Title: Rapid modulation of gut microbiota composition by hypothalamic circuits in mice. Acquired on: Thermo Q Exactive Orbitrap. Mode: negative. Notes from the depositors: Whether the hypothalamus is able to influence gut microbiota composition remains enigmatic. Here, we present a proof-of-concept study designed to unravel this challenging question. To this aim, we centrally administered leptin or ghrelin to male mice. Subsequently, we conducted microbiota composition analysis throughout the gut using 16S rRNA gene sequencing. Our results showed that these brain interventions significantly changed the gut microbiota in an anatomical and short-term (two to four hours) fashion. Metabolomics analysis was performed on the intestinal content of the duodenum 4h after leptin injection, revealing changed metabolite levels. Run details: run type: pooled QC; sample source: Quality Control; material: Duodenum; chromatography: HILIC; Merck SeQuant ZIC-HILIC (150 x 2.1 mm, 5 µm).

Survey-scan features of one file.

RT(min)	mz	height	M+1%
13.66	267.146	1.5e5	-
13.66	303.131	1.4e5	-
13.66	182.998	1.2e5	-
13.66	319.126	1.1e5	-
13.66	290.099	1.1e5	-
13.66	288.084	8.0e4	-
13.66	454.304	7.2e4	-
13.66	385.257	6.7e4	-
13.72	273.120	5.8e5	-
13.72	68.995	3.4e5	-
13.72	155.047	1.7e5	-
13.72	540.052	1.6e5	-
13.72	187.943	1.2e5	-
13.72	255.029	9.7e4	-
13.72	346.137	6.9e4	-
13.72	229.937	6.7e4	-
13.72	360.153	3.7e4	-
13.72	186.935	3.3e4	-
13.72	247.040	2.5e4	-
13.77	218.079	6.1e5	-
13.77	259.104	5.8e5	-
13.77	322.044	1.8e5	-
13.77	112.042	5.3e4	-
13.77	304.236	3.4e4	-
13.77	498.231	3.3e4	-
13.77	191.021	3.1e4	-
13.82	90.981	3.9e5	-
13.82	144.031	1.7e5	-
13.82	140.013	1.5e5	-
13.82	435.236	1.0e5	-
13.82	78.959	3.6e4	-
13.82	158.047	3.6e4	-
13.88	68.996	3.1e5	-
13.88	121.031	2.6e5	-
13.88	289.115	1.4e5	-
13.88	182.980	9.1e4	-
13.88	194.083	7.2e4	-
13.88	142.983	7.1e4	-
13.88	295.228	4.8e4	-
13.88	173.083	3.8e4	-
